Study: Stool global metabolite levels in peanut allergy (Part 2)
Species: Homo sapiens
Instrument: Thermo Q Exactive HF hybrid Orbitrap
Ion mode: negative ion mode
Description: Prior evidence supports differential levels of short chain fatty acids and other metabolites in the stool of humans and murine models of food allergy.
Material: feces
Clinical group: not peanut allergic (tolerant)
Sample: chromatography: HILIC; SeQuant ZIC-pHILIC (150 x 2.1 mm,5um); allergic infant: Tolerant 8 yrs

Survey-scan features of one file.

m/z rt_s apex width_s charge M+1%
117.0743 604 6.8e4 28 - -
92.0206 604 5.6e4 58 - -
228.0512 604 5.3e4 16 - -
239.0672 604 5.0e4 18 - -
258.1096 604 4.5e4 12 - -
173.0927 606 2.6e5 16 - -
143.0343 606 1.8e5 13 - -
121.0288 606 1.5e5 13 - -
180.0590 606 1.1e5 24 - -
349.1251 606 1.1e5 16 - -
256.0592 606 1.1e5 15 - -
172.0210 606 1.0e5 15 - -
153.0164 606 9.5e4 16 - -
131.0900 606 9.0e4 16 - -
91.0389 606 8.8e4 23 - -
401.1299 606 8.7e4 21 - -
289.1404 606 7.2e4 21 - -
415.1455 606 6.7e4 31 - -
164.0770 606 5.1e4 14 - -
103.9980 606 4.7e4 18 - -
244.0938 607 2.2e5 16 - -
345.1040 607 6.9e4 20 - -
289.0697 607 6.1e4 12 - -
258.0618 607 5.5e4 15 - -
355.1151 607 4.6e4 13 - -
300.3483 609 6.5e4 9 - -
153.0161 609 5.6e4 18 - -
135.0445 609 4.7e4 38 - -
131.0343 611 2.9e5 21 - -
243.0510 611 2.1e5 18 1 12
359.0752 611 1.4e5 18 1 15
187.0189 611 9.3e4 16 - -
353.0896 611 7.6e4 21 - -
157.0136 611 6.6e4 10 - -
259.0934 611 6.1e4 15 - -
252.0627 611 5.9e4 16 - -
257.0431 611 5.7e4 10 - -
330.1781 611 4.5e4 14 - -
125.0350 613 8.2e4 15 - -
96.9514 613 5.1e4 13 - -
287.0541 613 4.8e4 14 - -
321.0826 614 1.4e5 15 - -
132.8672 614 6.0e4 12 - -
212.0563 614 5.9e4 21 - -
129.0186 616 2.8e5 19 - -
216.0874 616 2.3e5 16 1 11
242.0668 616 1.0e5 19 - -
133.0863 616 5.6e4 7 - -
216.0511 617 1.8e5 28 - -
273.1456 617 1.5e5 14 - -
148.0610 617 1.0e5 9 - -
196.0612 617 8.4e4 15 - -
131.0900 617 6.7e4 12 - -
166.0619 617 6.7e4 10 - -
176.5612 617 4.5e4 22 - -
327.1300 617 4.4e4 16 - -
354.1307 618 2.5e5 23 1 16
143.0820 618 1.6e5 16 - -
256.0827 618 7.8e4 21 - -
92.0205 618 5.7e4 33 - -
74.9926 618 5.6e4 40 - -
275.0884 618 5.3e4 23 - -
234.0618 618 4.9e4 23 - -
229.0715 618 4.6e4 23 - -
313.1406 620 2.6e5 14 1 13
166.0616 620 7.9e4 12 - -
247.0821 620 5.8e4 22 - -
90.0269 620 4.5e4 20 - -
111.0191 621 1.9e5 65 - -
280.1038 621 1.4e5 14 - -
247.0404 621 1.0e5 17 - -
123.9013 621 9.4e4 16 - -
157.0363 621 9.0e4 15 - -
137.9893 621 6.9e4 12 - -
115.0025 621 6.6e4 6 - -
217.0481 621 5.6e4 12 - -
167.0127 622 1.8e5 35 - -
193.0503 622 5.9e4 17 - -
101.0598 624 1.9e5 53 - -
189.0765 624 1.3e5 16 1 10
175.0720 624 9.0e4 16 - -
131.0899 624 6.7e4 15 - -
315.0948 624 4.9e4 19 - -
125.0349 625 1.8e5 13 - -
187.0357 625 6.8e4 14 - -
137.9898 625 4.9e4 8 - -
144.0297 625 4.6e4 13 - -
287.1249 626 2.1e5 17 1 16
187.1085 626 1.7e5 16 - -
146.0453 626 1.7e5 11 - -
138.0487 626 4.5e4 23 - -
174.0768 628 2.7e5 14 - -
196.0247 628 1.4e5 11 - -
209.0452 628 7.8e4 16 - -
74.9926 628 5.9e4 16 - -
167.0206 628 5.6e4 8 - -
144.9748 629 2.9e5 261 - -
190.0176 629 9.8e4 11 - -
255.0543 629 8.3e4 13 - -
131.0707 629 6.2e4 21 - -
